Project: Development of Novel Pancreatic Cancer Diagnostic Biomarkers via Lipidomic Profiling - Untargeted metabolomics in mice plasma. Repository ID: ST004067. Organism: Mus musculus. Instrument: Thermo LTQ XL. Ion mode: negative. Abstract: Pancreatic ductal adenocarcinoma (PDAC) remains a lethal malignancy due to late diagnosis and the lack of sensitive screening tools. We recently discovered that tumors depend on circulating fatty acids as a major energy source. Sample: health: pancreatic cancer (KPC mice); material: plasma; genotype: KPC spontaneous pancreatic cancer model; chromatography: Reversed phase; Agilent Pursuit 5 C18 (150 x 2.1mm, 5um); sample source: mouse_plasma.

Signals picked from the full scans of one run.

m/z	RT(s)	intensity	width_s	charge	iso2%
240.2	232	2.5e5	5	-	-
554.3	233	1.2e5	5	-	-
615.3	234	2.6e5	4	1	-
415.2	234	8.3e4	6	-	-
541.3	236	4.6e5	4	1	-
333.2	237	1.4e5	4	-	-
608.3	237	6.4e4	4	-	-
257.2	238	5.9e4	3	-	-
113.0	239	1.7e5	8	-	-
363.2	239	1.0e5	3	-	-
590.3	241	1.6e5	4	-	-
566.3	241	3.8e5	4	1	-
319.2	241	8.4e4	2	-	-
271.2	242	1.2e5	10	-	-
335.2	243	3.2e5	3	-	-
540.3	244	4.7e6	6	1	5
480.3	244	4.2e5	6	1	-
376.3	245	2.7e5	5	-	-
511.3	245	2.5e5	5	-	-
377.3	245	4.4e5	5	1	-
255.2	245	2.8e5	5	-	-
452.3	246	1.7e6	4	1	-
530.3	246	1.6e5	7	-	-
298.2	246	1.9e5	3	-	-
254.2	246	1.7e5	4	-	-
285.2	246	1.4e5	25	-	-
417.2	246	1.3e5	2	-	-
299.3	247	1.8e5	22	-	-
346.2	247	1.3e5	5	-	-
566.3	249	1.9e6	5	1	5
297.2	249	1.8e5	4	-	-
506.3	249	1.4e5	4	-	-
205.0	249	1.1e5	2	-	-
556.3	249	1.0e5	3	-	-
173.0	250	1.8e5	13	-	-
281.2	250	1.0e5	3	-	-
478.3	251	5.0e5	4	1	-
465.3	252	3.2e6	7	1	4
271.2	253	4.4e5	4	-	-
377.3	253	2.3e5	4	-	-
298.2	254	8.7e5	4	-	-
433.3	254	9.7e5	4	1	-
533.3	254	9.8e4	3	-	-
493.4	256	1.4e5	4	-	-
479.3	257	1.3e5	11	-	-
592.4	258	7.5e4	2	-	-
312.3	260	2.3e6	4	1	-
447.3	260	2.2e6	5	1	-
268.2	260	1.1e6	5	1	-
554.3	260	1.7e5	5	-	-
526.3	262	1.1e5	3	-	-
327.2	264	1.1e6	3	1	-
395.2	264	9.5e4	2	-	-
169.0	265	1.0e5	22	-	-
191.0	265	3.5e5	4	-	-
745.6	265	1.8e5	7	-	-
669.6	266	2.9e5	8	1	-
659.5	266	2.1e5	7	1	-
735.6	266	1.1e5	5	-	-
303.2	267	3.5e5	3	-	-
113.0	268	3.5e5	11	-	-
363.2	269	8.8e5	5	-	-
349.3	269	7.4e5	3	-	-
351.3	269	2.2e5	2	-	-
347.2	270	1.0e6	3	1	-
327.3	270	3.4e5	11	-	-
313.3	270	3.3e5	12	-	-
341.3	270	3.3e5	11	-	-
363.2	271	2.1e6	3	1	-
299.3	271	5.0e5	3	-	-
279.2	271	5.9e5	4	-	-
389.2	271	2.3e5	3	-	-
461.3	272	6.5e5	4	1	-
326.3	272	5.4e5	4	-	-
282.2	272	2.7e5	8	-	-
405.3	272	2.5e5	3	-	-
568.4	273	1.4e6	8	1	-
480.3	273	1.1e6	4	1	-
374.2	273	8.4e5	7	1	-
239.2	273	1.7e5	7	-	-
283.3	273	1.5e5	3	-	-
389.3	274	5.0e5	4	1	-
205.0	275	6.5e5	5	-	-
173.0	275	1.7e5	7	-	-
558.3	275	9.8e4	3	-	-
215.0	277	7.2e4	5	-	-
465.3	277	7.1e4	3	-	-
330.2	278	2.1e5	4	-	-
377.3	280	1.5e5	4	-	-
169.0	281	9.5e4	9	-	-
465.3	281	8.0e4	4	-	-
461.3	281	3.3e6	5	1	4
326.3	281	2.6e6	5	1	-
299.3	281	2.4e5	4	-	-
282.2	285	3.5e5	4	-	-
113.0	285	4.2e5	5	-	-
377.3	285	1.7e5	2	-	-
249.0	285	1.5e5	3	-	-
339.2	286	1.8e5	3	-	-
296.3	287	5.2e6	5	1	-
